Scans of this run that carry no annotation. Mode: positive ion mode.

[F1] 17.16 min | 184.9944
84.0787 100
124.9542 65
126.0892 65
140.9985 65
142.9717 65
143.9617 65
149.0975 65
166.9637 65
170.1002 65

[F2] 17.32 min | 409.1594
409.1600 100
351.1718 22
351.1797 17
392.2815 17
244.9539 11

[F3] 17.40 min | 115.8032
74.0980 100
72.0832 6

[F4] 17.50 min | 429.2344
429.2321 100
59.0600 22

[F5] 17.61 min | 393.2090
393.2087 100
149.0181 19
149.0250 19
59.0655 12
150.0236 12
151.0273 12
280.1564 12
281.1600 12

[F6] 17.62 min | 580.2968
580.2938 100
302.1417 82
301.1405 73
301.1356 63
301.1454 54
302.1466 54
302.1515 54
302.1368 50
302.1589 23
522.3633 13

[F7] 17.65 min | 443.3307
443.3316 100
59.0601 11
117.1146 11
301.1327 11

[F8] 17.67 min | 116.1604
74.0993 100
72.0810 6

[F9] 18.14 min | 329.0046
329.0037 100
329.0088 61
174.9901 35
98.9853 30
174.9864 26
252.9948 26
176.9863 22
250.9942 22
252.9858 22
252.9993 22

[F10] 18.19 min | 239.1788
239.1813 100
133.0897 61
197.1044 61
84.0786 39
89.0604 39
133.0832 39
177.1180 39
197.0905 39
221.1513 39
221.1008 20

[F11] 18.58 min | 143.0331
84.0801 100
82.9992 80
101.0060 61
101.0117 61
101.1097 61
102.0952 39
143.0344 39
58.0634 20

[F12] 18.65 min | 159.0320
98.9730 100
98.9758 95
98.9814 35
159.0348 30
98.9674 15
159.0294 15
99.0124 10
54.9874 10
99.9792 10

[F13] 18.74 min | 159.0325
98.9773 100
98.9731 72
98.9829 25
159.0349 14
159.0295 11
114.0694 7
114.0619 4
54.9895 3

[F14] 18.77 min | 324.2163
324.2167 100
324.2117 75
279.1618 37
279.1548 24
205.0845 20
149.0215 12
279.1477 12
307.1776 12
238.1710 8
265.0210 8

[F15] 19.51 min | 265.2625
265.2599 100
149.0179 27
247.2479 27
57.0704 19
59.0654 19
95.0871 19
97.0981 19
177.0879 19
205.9492 19
247.2412 19

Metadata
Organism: Homo sapiens
Preparation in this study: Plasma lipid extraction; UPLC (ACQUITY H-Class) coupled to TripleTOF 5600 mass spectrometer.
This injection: clinical group: healthy control; material: plasma
Data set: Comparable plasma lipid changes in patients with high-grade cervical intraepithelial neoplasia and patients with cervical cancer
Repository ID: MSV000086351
